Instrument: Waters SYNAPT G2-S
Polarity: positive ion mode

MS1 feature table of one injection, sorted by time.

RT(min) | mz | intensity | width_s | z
5.03 | 198.922 | 1.8e2 | 11 | -
5.03 | 206.914 | 1.5e2 | 10 | -
5.03 | 293.108 | 1.4e2 | 52 | -
5.03 | 122.973 | 9.7e1 | 8 | -
5.03 | 170.923 | 9.6e1 | 7 | -
5.03 | 381.119 | 8.7e1 | 21 | -
5.05 | 155.974 | 2.0e2 | 45 | -
5.05 | 193.940 | 1.4e2 | 30 | -
5.05 | 218.941 | 1.1e2 | 17 | -
5.05 | 188.935 | 1.1e2 | 22 | -
5.05 | 268.925 | 1.0e2 | 16 | -
5.05 | 176.983 | 9.9e1 | 8 | -
5.05 | 264.871 | 9.2e1 | 13 | -
5.05 | 228.946 | 9.1e1 | 20 | -
5.05 | 430.243 | 8.2e1 | 16 | -
5.07 | 276.908 | 1.5e2 | 27 | -
5.07 | 224.922 | 1.3e2 | 5 | -
5.07 | 182.981 | 1.1e2 | 19 | -
5.07 | 276.903 | 1.1e2 | 8 | -
5.08 | 278.906 | 1.3e2 | 10 | -
5.08 | 172.153 | 1.2e2 | 66 | -
5.08 | 258.900 | 1.0e2 | 5 | -
5.08 | 296.846 | 1.0e2 | 17 | -
5.08 | 232.923 | 9.0e1 | 10 | -
5.08 | 224.914 | 8.4e1 | 21 | -
5.10 | 185.029 | 1.6e2 | 27 | -
5.10 | 274.895 | 1.5e2 | 27 | -
5.10 | 171.014 | 1.3e2 | 127 | -
5.10 | 278.900 | 1.3e2 | 41 | -
5.12 | 133.979 | 2.5e2 | 12 | -
5.12 | 198.909 | 1.4e2 | 74 | -
5.12 | 203.052 | 1.4e2 | 22 | -
5.12 | 160.915 | 1.2e2 | 18 | -
5.12 | 414.267 | 1.2e2 | 9 | -
5.12 | 136.952 | 1.1e2 | 28 | -
5.12 | 223.064 | 9.9e1 | 9 | -
5.12 | 156.890 | 8.7e1 | 29 | -
5.12 | 176.988 | 8.5e1 | 7 | -
5.12 | 114.970 | 8.4e1 | 9 | -
5.13 | 186.922 | 2.1e2 | 17 | -
